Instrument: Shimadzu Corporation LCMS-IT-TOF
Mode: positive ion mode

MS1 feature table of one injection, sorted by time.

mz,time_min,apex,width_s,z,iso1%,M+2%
145.037,12.15,6.6e4,6,-,-,-
186.016,12.15,5.8e4,14,-,-,-
151.038,12.15,4.1e4,11,-,-,-
102.178,12.15,3.5e4,42,-,-,-
171.140,12.17,3.8e4,8,-,-,-
173.028,12.17,3.0e4,7,-,-,-
137.990,12.19,4.3e4,11,-,-,-
135.098,12.20,7.1e4,3,-,-,-
92.534,12.20,4.9e4,23,-,-,-
158.021,12.22,6.8e4,8,-,-,-
102.218,12.22,4.3e4,53,-,-,-
122.748,12.22,3.0e4,81,-,-,-
110.254,12.22,2.5e4,17,-,-,-
61.186,12.22,2.3e4,30,-,-,-
109.517,12.24,1.6e5,45,-,-,-
102.435,12.24,1.1e5,10,-,-,-
129.052,12.24,9.8e4,6,-,-,-
81.041,12.25,6.8e4,4,-,-,-
132.099,12.25,4.8e4,20,-,-,-
118.080,12.29,1.1e5,10,-,-,-
154.052,12.29,6.9e4,7,-,-,-
122.064,12.30,8.5e4,16,-,-,-
132.536,12.34,4.1e4,4,-,-,-
172.094,12.34,3.6e4,5,-,-,-
158.081,12.35,3.6e4,19,-,-,-
151.109,12.37,3.0e4,10,-,-,-
102.487,12.38,1.7e4,9,-,-,-
143.040,12.42,5.5e4,8,-,-,-
128.070,12.45,4.3e4,21,-,-,-
102.529,12.45,3.5e4,7,-,-,-
137.130,12.47,4.1e4,7,-,-,-
95.047,12.50,4.1e4,15,-,-,-
99.006,12.50,3.9e4,11,-,-,-
139.045,12.52,6.0e4,11,-,-,-
81.521,12.54,7.3e4,8,-,-,-
130.083,12.55,1.4e5,11,-,-,-
110.212,12.59,2.0e4,8,-,-,-
112.021,12.60,1.7e5,9,-,-,-
104.048,12.60,1.1e5,9,-,-,-
64.013,12.60,3.6e4,5,-,-,-
137.990,12.60,2.9e4,6,-,-,-
83.401,12.60,2.1e4,11,-,-,-
132.539,12.62,1.1e5,6,-,-,-
164.039,12.62,8.9e4,5,-,-,-
74.054,12.62,2.9e4,14,-,-,-
130.532,12.63,1.9e5,3,-,-,-
82.921,12.63,1.3e5,6,-,-,-
113.047,12.63,7.9e4,15,-,-,-
163.129,12.65,5.1e4,26,-,-,-
194.082,12.65,5.1e4,6,-,-,-
153.126,12.67,1.7e5,5,-,-,-
127.038,12.69,7.1e4,10,-,-,-
181.066,12.69,4.6e4,8,-,-,-
149.097,12.70,3.3e4,7,-,-,-
149.022,12.72,6.9e4,27,-,-,-
99.002,12.72,3.6e4,10,-,-,-
122.064,12.74,4.6e4,10,-,-,-
154.051,12.74,3.0e4,12,-,-,-
83.428,12.74,2.0e4,25,-,-,-
61.186,12.77,2.0e4,12,-,-,-
130.529,12.79,1.7e5,6,-,-,-
174.110,12.79,1.1e5,7,-,-,-
137.990,12.79,4.0e4,6,-,-,-
132.099,12.79,3.1e4,8,-,-,-
83.396,12.82,4.6e4,14,-,-,-
129.058,12.82,4.5e4,9,-,-,-
171.147,12.84,3.0e4,12,-,-,-
112.035,12.85,5.6e4,7,-,-,-
83.512,12.85,3.0e4,18,-,-,-
102.177,12.88,2.6e4,22,-,-,-
156.110,12.88,2.0e4,7,-,-,-
145.046,12.90,1.2e5,30,-,-,-
129.053,12.90,9.6e4,10,-,-,-
110.249,12.90,2.0e4,8,-,-,-
161.081,12.92,5.6e4,7,-,-,-
160.093,12.94,1.3e5,8,-,-,-
137.041,12.95,3.6e4,10,-,-,-
82.920,12.97,1.3e5,4,-,-,-
164.038,12.99,1.7e5,8,-,-,-
118.079,12.99,1.3e5,14,-,-,-
163.131,13.00,1.3e5,7,-,-,-
129.057,13.00,5.1e4,13,-,-,-
194.081,13.02,3.5e4,6,-,-,-
118.520,13.04,3.6e4,7,-,-,-
102.532,13.07,2.0e5,4,-,-,-
146.079,13.07,1.8e5,66,-,-,-
94.541,13.07,8.2e4,16,-,-,-
173.028,13.07,3.3e4,9,-,-,-
90.505,13.07,3.1e4,10,-,-,-
137.990,13.09,3.6e4,11,-,-,-
111.771,13.09,2.3e4,17,-,-,-
139.017,13.10,4.9e4,8,-,-,-
128.065,13.10,4.4e4,17,-,-,-
130.531,13.12,2.0e5,8,-,-,-
167.013,13.12,7.7e4,8,-,-,-
102.218,13.12,2.3e4,10,-,-,-
83.512,13.12,2.0e4,12,-,-,-
100.523,13.13,6.8e4,14,-,-,-
114.556,13.13,6.3e4,10,-,-,-
111.735,13.13,1.7e4,9,-,-,-
113.046,13.15,1.3e5,7,-,-,-
154.991,13.15,7.6e4,27,-,-,-
140.001,13.15,6.3e4,9,-,-,-
83.428,13.17,2.3e4,10,-,-,-
130.085,13.19,1.3e5,9,-,-,-
149.026,13.19,1.2e5,13,-,-,-
122.064,13.19,6.9e4,20,-,-,-
172.086,13.19,5.0e4,12,-,-,-
83.396,13.24,5.3e4,4,-,-,-
120.022,13.24,3.6e4,24,-,-,-
161.083,13.25,1.3e5,5,-,-,-
90.049,13.25,5.8e4,10,-,-,-
61.213,13.25,2.0e4,40,-,-,-
163.130,13.27,1.1e5,17,-,-,-
127.039,13.27,9.1e4,4,-,-,-
154.057,13.27,8.2e4,7,-,-,-
158.081,13.27,3.6e4,17,-,-,-
118.080,13.32,1.8e5,16,-,-,-
174.110,13.32,1.3e5,14,-,-,-
151.038,13.32,3.0e4,4,-,-,-
102.177,13.34,9.3e4,5,-,-,-
114.551,13.35,5.0e4,10,-,-,-
73.529,13.37,1.3e5,5,-,-,-
101.064,13.37,3.0e4,17,-,-,-
181.063,13.38,1.6e5,7,-,-,-
83.428,13.38,2.6e4,71,-,-,-
92.534,13.44,4.7e4,29,-,-,-
118.520,13.45,3.3e4,6,-,-,-
70.507,13.45,3.3e4,17,-,-,-
145.043,13.49,1.7e5,10,-,-,-
104.546,13.50,8.0e4,6,-,-,-
186.008,13.50,3.0e4,14,-,-,-
113.047,13.52,1.2e5,14,-,-,-
137.985,13.52,5.3e4,22,-,-,-
90.005,13.52,4.0e4,32,-,-,-
130.529,13.54,2.2e5,19,-,-,-
139.015,13.54,1.5e5,9,-,-,-
132.100,13.55,5.1e4,22,-,-,-
74.059,13.55,4.3e4,15,-,-,-
104.042,13.57,1.8e5,11,-,-,-
73.532,13.59,5.8e4,9,-,-,-
144.983,13.60,2.8e4,9,-,-,-
115.060,13.62,1.2e5,8,-,-,-
64.013,13.62,5.8e4,10,-,-,-
61.213,13.62,2.3e4,43,-,-,-
154.991,13.63,1.5e5,13,-,-,-
130.534,13.63,1.2e5,8,-,-,-
82.019,13.63,3.3e4,7,-,-,-
99.005,13.65,1.7e5,12,-,-,-
182.984,13.65,1.5e5,6,-,-,-
188.063,13.65,9.2e4,6,-,-,-
127.038,13.65,4.3e4,8,-,-,-
109.019,13.67,2.0e5,7,-,-,-
136.047,13.69,7.5e4,5,-,-,-
167.008,13.70,3.8e4,11,-,-,-
160.097,13.72,1.3e5,5,-,-,-
182.986,13.74,1.7e5,8,-,-,-
73.528,13.74,1.4e5,7,-,-,-
190.051,13.74,5.5e4,9,-,-,-
154.988,13.77,1.6e5,10,-,-,-
144.983,13.79,4.8e4,5,-,-,-
151.038,13.79,4.6e4,20,-,-,-
104.546,13.79,4.3e4,7,-,-,-
174.111,13.80,8.3e4,6,-,-,-
64.012,13.80,6.9e4,8,-,-,-
149.021,13.80,4.5e4,9,-,-,-
139.988,13.82,2.0e5,8,-,-,-
172.102,13.82,3.6e4,10,-,-,-
61.304,13.82,1.7e4,6,-,-,-
113.046,13.84,1.8e5,7,-,-,-
171.147,13.84,3.0e4,8,-,-,-
186.016,13.85,4.3e4,9,-,-,-
135.099,13.85,3.6e4,10,-,-,-
129.049,13.87,1.4e5,6,-,-,-
145.044,13.87,1.4e5,8,-,-,-
127.038,13.87,4.0e4,9,-,-,-
61.186,13.87,1.7e4,15,-,-,-
146.082,13.88,1.8e5,6,-,-,-
167.014,13.90,9.9e4,11,-,-,-
111.735,13.90,2.0e4,11,-,-,-
112.516,13.92,1.2e5,6,-,-,-
104.542,13.92,4.5e4,12,-,-,-
137.985,13.95,5.0e4,31,-,-,-
172.094,13.95,3.7e4,8,-,-,-
146.077,13.97,1.3e5,6,-,-,-
141.984,13.97,3.3e4,6,-,-,-
145.046,13.99,1.0e5,5,-,-,-
141.557,13.99,4.6e4,9,-,-,-
186.015,14.00,4.3e4,11,-,-,-
110.139,14.02,1.7e4,4,-,-,-
73.528,14.04,1.5e5,20,-,-,-
194.080,14.04,5.8e4,26,-,-,-
92.534,14.04,5.0e4,15,-,-,-
182.990,14.05,1.6e5,10,-,-,-
144.982,14.05,5.6e4,21,-,-,-
123.544,14.05,3.6e4,16,-,-,-
102.253,14.07,1.3e5,206,-,-,-
119.024,14.07,9.5e4,8,-,-,-
190.050,14.07,6.1e4,9,-,-,-
102.436,14.09,1.0e5,24,-,-,-
